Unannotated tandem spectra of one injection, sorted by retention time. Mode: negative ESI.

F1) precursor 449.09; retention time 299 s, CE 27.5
432.23 <34>, 431.20 <70>, 430.33 <31>, 419.28 <14>, 416.49 <11>, 405.30 <21>, 404.23 <70>, 387.36 <21>, 386.28 <193>, 385.14 <999>, 356.00 <15>, 355.13 <57>, 285.16 <37>, 242.98 <180>

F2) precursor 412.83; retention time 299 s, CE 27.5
368.92 <999>

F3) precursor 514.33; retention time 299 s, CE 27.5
514.29 <999>, 512.24 <13>, 497.31 <20>, 496.33 <64>, 495.24 <16>, 481.08 <10>, 469.82 <17>, 432.36 <18>, 413.13 <9>, 412.37 <23>, 410.36 <8>, 372.33 <19>, 371.38 <36>, 370.35 <21>, 354.31 <21>, 353.21 <63>, 351.20 <15>, 333.27 <9>

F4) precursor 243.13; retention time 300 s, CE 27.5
243.13 <60>, 226.24 <14>, 225.14 <215>, 224.15 <100>, 223.16 <169>, 208.24 <10>, 207.18 <152>, 199.06 <10>, 198.10 <57>, 197.11 <999>, 158.16 <14>, 143.06 <20>, 127.00 <144>, 99.08 <74>, 96.98 <36>

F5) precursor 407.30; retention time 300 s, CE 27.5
389.30 <61>, 371.26 <127>, 362.64 <20>, 354.43 <34>, 353.25 <160>, 346.30 <197>, 345.28 <999>, 344.34 <171>, 343.35 <683>, 341.29 <22>, 333.25 <33>, 328.44 <20>, 327.34 <123>, 326.61 <31>, 325.29 <55>, 290.33 <24>, 289.20 <105>, 251.19 <50>

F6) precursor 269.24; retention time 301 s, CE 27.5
252.17 <144>, 251.20 <999>, 233.25 <13>, 225.25 <13>, 224.21 <20>, 223.26 <50>, 209.16 <13>, 198.21 <16>, 197.13 <137>, 181.11 <14>, 179.08 <20>, 171.09 <45>, 170.06 <51>, 169.10 <439>, 151.11 <11>

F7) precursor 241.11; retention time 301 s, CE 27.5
224.09 <73>, 223.11 <999>, 197.19 <153>, 157.00 <254>, 141.17 <30>, 139.08 <54>, 83.05 <104>, 80.94 <13>

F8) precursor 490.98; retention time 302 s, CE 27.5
491.28 <103>, 474.35 <42>, 473.17 <999>, 471.35 <28>, 458.56 <61>, 455.31 <30>, 451.40 <52>, 448.28 <55>, 447.31 <72>, 446.49 <34>, 445.41 <25>, 430.37 <51>, 429.30 <762>, 419.29 <25>, 407.38 <59>, 404.46 <42>, 386.26 <29>, 209.17 <46>

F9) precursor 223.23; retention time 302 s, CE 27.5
205.08 <62>, 195.16 <92>, 179.06 <11>, 166.16 <15>, 141.01 <999>, 124.08 <96>, 123.44 <13>, 98.11 <28>, 95.93 <125>

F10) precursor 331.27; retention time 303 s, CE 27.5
331.26 <47>, 314.29 <256>, 313.31 <999>

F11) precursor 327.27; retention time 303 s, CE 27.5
310.24 <35>, 309.12 <348>, 308.47 <62>, 297.32 <71>, 296.16 <210>, 295.17 <999>, 293.44 <30>, 291.16 <22>, 283.24 <44>, 282.22 <32>, 277.35 <26>, 265.19 <745>, 264.56 <55>, 251.25 <90>, 199.14 <32>, 197.12 <60>, 165.04 <32>, 125.06 <23>

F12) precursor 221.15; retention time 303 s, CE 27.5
203.16 <94>, 201.07 <16>, 177.09 <999>, 123.10 <64>

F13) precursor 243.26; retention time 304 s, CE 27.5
226.20 <12>, 225.15 <120>, 223.12 <75>, 208.21 <11>, 207.20 <65>, 199.17 <26>, 198.13 <109>, 197.12 <999>, 157.01 <21>, 142.13 <13>, 141.18 <126>, 85.01 <28>, 83.04 <14>

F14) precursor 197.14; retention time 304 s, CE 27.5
197.06 <999>, 179.11 <205>, 164.88 <17>, 153.03 <12>, 83.07 <6>

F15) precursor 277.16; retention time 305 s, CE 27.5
233.14 <999>, 205.09 <588>

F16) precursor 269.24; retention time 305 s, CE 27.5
269.30 <89>, 252.18 <131>, 251.21 <941>, 233.34 <19>, 226.24 <129>, 225.22 <999>, 223.08 <106>, 209.18 <28>, 197.09 <28>, 156.99 <399>, 155.14 <185>, 153.17 <27>, 142.07 <22>, 141.18 <278>, 140.54 <91>, 139.04 <312>, 127.14 <129>, 111.04 <33>

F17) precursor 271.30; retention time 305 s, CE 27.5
271.33 <38>, 269.31 <57>, 254.29 <172>, 253.23 <999>, 252.16 <200>, 251.11 <24>, 226.24 <271>, 225.19 <742>, 223.15 <20>, 212.25 <40>, 211.28 <200>, 210.58 <21>, 209.15 <44>, 183.18 <47>, 181.10 <21>, 141.03 <24>, 140.09 <23>, 139.06 <21>

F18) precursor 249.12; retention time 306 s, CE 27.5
206.20 <77>, 205.07 <999>

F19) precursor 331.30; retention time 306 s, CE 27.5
331.29 <35>, 314.27 <182>, 313.25 <999>

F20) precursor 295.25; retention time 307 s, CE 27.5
292.18 <54>, 278.24 <196>, 277.19 <999>, 275.94 <21>, 265.21 <16>, 251.28 <41>, 250.42 <16>, 237.11 <24>, 236.28 <23>, 235.20 <67>, 225.17 <14>, 209.21 <31>, 207.05 <41>, 197.07 <15>, 188.95 <25>, 186.01 <66>, 184.98 <966>, 183.24 <63>

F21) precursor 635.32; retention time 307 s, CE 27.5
617.42 <19>, 561.15 <11>, 544.29 <39>, 543.17 <188>, 482.23 <54>, 481.25 <232>, 464.32 <25>, 463.27 <101>, 408.34 <194>, 407.30 <999>, 382.13 <11>, 381.16 <59>, 307.13 <91>, 253.18 <42>, 245.11 <22>, 227.10 <29>

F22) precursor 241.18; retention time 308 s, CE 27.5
141.03 <999>

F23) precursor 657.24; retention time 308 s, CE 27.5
638.07 <11>, 566.22 <105>, 565.23 <484>, 482.31 <189>, 481.26 <999>, 421.10 <23>, 402.98 <64>, 389.29 <12>, 381.05 <24>, 346.89 <15>, 330.03 <16>, 328.97 <494>, 310.96 <13>, 254.19 <22>, 253.15 <103>, 246.16 <20>, 245.05 <340>, 227.01 <18>

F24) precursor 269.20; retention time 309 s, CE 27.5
269.24 <52>, 252.27 <39>, 251.16 <357>, 250.14 <152>, 226.31 <102>, 225.16 <999>, 223.31 <38>, 221.26 <19>, 197.08 <42>, 157.01 <64>, 155.08 <142>, 141.19 <53>, 138.98 <35>, 128.93 <17>, 128.09 <19>, 127.08 <131>, 113.03 <34>, 111.01 <139>

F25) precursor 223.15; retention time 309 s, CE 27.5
223.09 <358>, 205.14 <999>, 203.11 <17>, 179.10 <36>, 177.18 <12>, 83.04 <40>, 81.08 <11>

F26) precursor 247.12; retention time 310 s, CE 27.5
229.14 <33>, 203.18 <999>, 149.05 <93>

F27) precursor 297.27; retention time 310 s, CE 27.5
295.24 <17>, 280.31 <205>, 279.24 <999>, 261.33 <29>, 253.31 <28>, 252.42 <25>, 251.19 <77>, 237.31 <23>, 235.29 <16>, 223.14 <19>, 198.15 <36>, 197.16 <244>, 186.14 <41>, 185.07 <373>, 183.15 <39>, 179.12 <35>, 170.11 <26>, 169.04 <242>

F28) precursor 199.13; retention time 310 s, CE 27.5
199.11 <999>, 181.20 <8>

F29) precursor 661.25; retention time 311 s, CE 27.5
587.20 <13>, 570.27 <27>, 569.23 <126>, 508.28 <67>, 507.32 <254>, 490.35 <18>, 489.24 <87>, 434.30 <140>, 433.23 <999>, 415.23 <14>, 381.10 <18>, 307.05 <73>, 279.30 <21>, 245.09 <79>, 227.11 <19>

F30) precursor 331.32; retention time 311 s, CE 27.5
331.22 <44>, 314.30 <204>, 313.26 <999>, 280.24 <10>, 279.24 <46>, 152.91 <13>

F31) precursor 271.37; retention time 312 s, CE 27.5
271.33 <12>, 254.21 <39>, 253.18 <219>, 252.40 <58>, 251.19 <165>, 236.34 <18>, 235.20 <144>, 227.19 <15>, 226.21 <167>, 225.21 <999>, 170.99 <26>, 169.16 <19>, 156.19 <21>, 155.05 <190>, 153.08 <17>, 99.03 <60>, 97.02 <40>

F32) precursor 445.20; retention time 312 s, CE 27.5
427.36 <13>, 415.33 <30>, 401.25 <14>, 389.35 <11>, 388.27 <999>, 314.20 <22>, 313.23 <82>, 223.11 <11>, 221.10 <174>

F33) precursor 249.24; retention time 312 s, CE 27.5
247.20 <11>, 232.16 <12>, 231.05 <149>, 229.12 <35>, 206.15 <14>, 205.09 <999>, 151.20 <53>

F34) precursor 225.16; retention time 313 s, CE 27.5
225.18 <999>, 207.20 <45>

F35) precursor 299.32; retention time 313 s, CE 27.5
299.25 <77>, 297.32 <100>, 282.23 <181>, 281.23 <999>, 280.46 <93>, 254.27 <205>, 253.22 <573>, 239.25 <106>, 234.24 <25>, 213.05 <35>, 186.01 <43>, 184.95 <242>, 184.01 <305>, 182.98 <296>, 171.06 <28>, 169.07 <80>, 167.13 <44>, 113.09 <26>

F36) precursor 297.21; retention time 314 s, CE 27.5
297.21 <185>, 279.27 <44>, 268.22 <16>, 254.23 <87>, 253.25 <607>, 251.24 <21>, 239.11 <18>, 233.17 <45>, 226.08 <32>, 225.07 <38>, 212.13 <29>, 198.04 <81>, 196.95 <32>, 183.95 <121>, 182.96 <999>, 170.03 <30>, 155.13 <122>, 139.09 <125>

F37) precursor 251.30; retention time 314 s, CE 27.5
248.23 <87>, 233.18 <16>, 232.10 <123>, 230.31 <17>, 207.14 <94>, 206.12 <999>, 205.36 <182>, 152.13 <33>, 151.06 <14>

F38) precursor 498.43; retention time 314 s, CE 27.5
481.39 <282>, 480.20 <232>, 479.43 <298>, 461.24 <175>, 455.14 <201>, 454.35 <310>, 453.42 <292>, 437.42 <127>, 436.23 <195>, 426.44 <304>, 425.41 <999>, 417.29 <200>, 409.33 <112>, 297.29 <141>, 271.22 <105>, 249.19 <544>, 225.18 <350>, 206.27 <111>

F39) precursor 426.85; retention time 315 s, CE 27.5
409.29 <23>, 408.43 <39>, 407.39 <52>, 394.16 <16>, 383.37 <54>, 382.25 <59>, 381.24 <22>, 369.26 <82>, 368.22 <136>, 365.26 <23>, 364.38 <24>, 363.37 <39>, 354.25 <17>, 328.28 <16>, 321.30 <103>, 320.23 <234>, 319.26 <999>, 213.19 <140>

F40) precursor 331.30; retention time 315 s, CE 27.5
331.25 <32>, 314.25 <170>, 313.32 <999>

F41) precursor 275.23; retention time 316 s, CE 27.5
257.21 <67>, 231.23 <999>, 177.22 <143>

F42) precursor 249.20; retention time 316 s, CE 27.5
231.20 <64>, 205.14 <999>, 151.13 <55>

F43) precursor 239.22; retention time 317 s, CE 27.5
239.20 <999>, 223.15 <7>, 222.12 <18>, 221.22 <96>, 82.89 <10>

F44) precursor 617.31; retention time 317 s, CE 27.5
455.11 <10>, 438.26 <149>, 437.15 <999>, 333.10 <21>, 316.06 <67>, 315.07 <744>, 302.31 <166>, 301.22 <870>, 258.22 <47>, 257.15 <265>, 242.05 <23>, 240.99 <380>, 222.99 <37>, 203.18 <13>

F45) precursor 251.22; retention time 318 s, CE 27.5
251.13 <157>, 234.21 <158>, 233.14 <999>, 231.14 <25>, 215.13 <20>, 206.23 <23>, 182.14 <15>, 82.98 <17>

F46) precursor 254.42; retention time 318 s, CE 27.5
254.41 <999>, 238.12 <33>, 235.32 <103>, 234.24 <435>, 233.19 <103>, 211.29 <45>, 209.22 <27>, 197.40 <72>, 119.10 <12>

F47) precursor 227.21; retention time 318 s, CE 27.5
227.18 <999>, 209.19 <21>

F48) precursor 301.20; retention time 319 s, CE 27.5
283.17 <34>, 257.18 <999>, 223.13 <11>, 203.29 <52>

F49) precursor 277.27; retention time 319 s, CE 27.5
277.30 <15>, 275.29 <31>, 261.36 <11>, 260.24 <26>, 259.22 <287>, 257.20 <53>, 234.35 <33>, 233.26 <999>, 204.97 <14>, 179.13 <47>, 83.04 <12>

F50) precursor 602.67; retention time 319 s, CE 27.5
587.39 <13>, 584.27 <16>, 583.45 <16>, 499.55 <15>, 433.60 <16>, 419.21 <10>, 324.53 <15>, 323.22 <19>, 302.27 <211>, 301.22 <999>, 283.16 <20>, 278.22 <161>, 277.21 <756>, 258.34 <44>, 257.25 <291>, 233.25 <14>, 203.28 <38>

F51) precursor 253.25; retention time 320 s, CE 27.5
253.15 <999>, 236.29 <13>, 235.23 <118>

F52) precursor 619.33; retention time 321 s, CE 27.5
457.08 <20>, 440.31 <137>, 439.14 <678>, 333.05 <35>, 316.03 <55>, 315.09 <528>, 304.19 <217>, 303.26 <999>, 260.19 <17>, 259.23 <105>, 242.03 <14>, 240.95 <364>, 223.01 <43>, 205.21 <11>

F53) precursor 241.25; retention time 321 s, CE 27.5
241.16 <999>, 223.21 <60>

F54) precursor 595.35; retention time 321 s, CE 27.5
433.19 <17>, 416.22 <145>, 415.17 <702>, 333.01 <22>, 316.13 <40>, 315.03 <442>, 280.24 <143>, 279.28 <999>, 241.96 <15>, 241.05 <389>, 223.14 <47>

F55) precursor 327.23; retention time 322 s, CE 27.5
309.24 <10>, 284.40 <10>, 283.20 <999>, 249.12 <16>, 229.28 <31>, 191.23 <97>

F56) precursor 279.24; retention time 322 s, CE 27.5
279.34 <43>, 262.29 <91>, 261.23 <999>, 259.19 <67>, 243.26 <33>, 97.18 <13>, 82.98 <16>

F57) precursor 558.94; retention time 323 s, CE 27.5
543.37 <72>, 540.66 <36>, 528.39 <124>, 525.46 <40>, 502.75 <45>, 500.76 <96>, 495.68 <62>, 486.27 <55>, 465.53 <163>, 428.46 <573>, 427.42 <999>, 379.60 <76>, 376.72 <51>, 329.32 <85>, 323.32 <38>, 285.27 <97>, 279.26 <149>, 259.27 <36>

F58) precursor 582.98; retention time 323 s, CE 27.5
280.22 <167>, 279.28 <999>

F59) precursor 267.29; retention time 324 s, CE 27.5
267.33 <999>, 250.38 <141>, 249.24 <643>, 230.95 <10>, 182.27 <39>, 152.98 <21>, 113.06 <12>, 97.09 <11>, 95.02 <14>, 82.88 <27>

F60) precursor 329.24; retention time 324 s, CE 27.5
311.32 <48>, 293.29 <12>, 286.33 <13>, 285.27 <999>, 251.24 <32>, 231.21 <79>

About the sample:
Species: Rattus norvegicus
Instrument: Thermo Q Exactive Orbitrap
Study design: Study of cerebral metabolite pools in rat brain after acute cocaine injection and after withdrawal following repeated cocaine, compared with controls.
Run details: material: brain tissue; method: negative mode, reversed phase C18-PFP; chromatography: Reversed phase; ACE Excel 2 C18-PFP (100 x 2.1mm, 2um)
Title: Cocaine administration and withdrawal
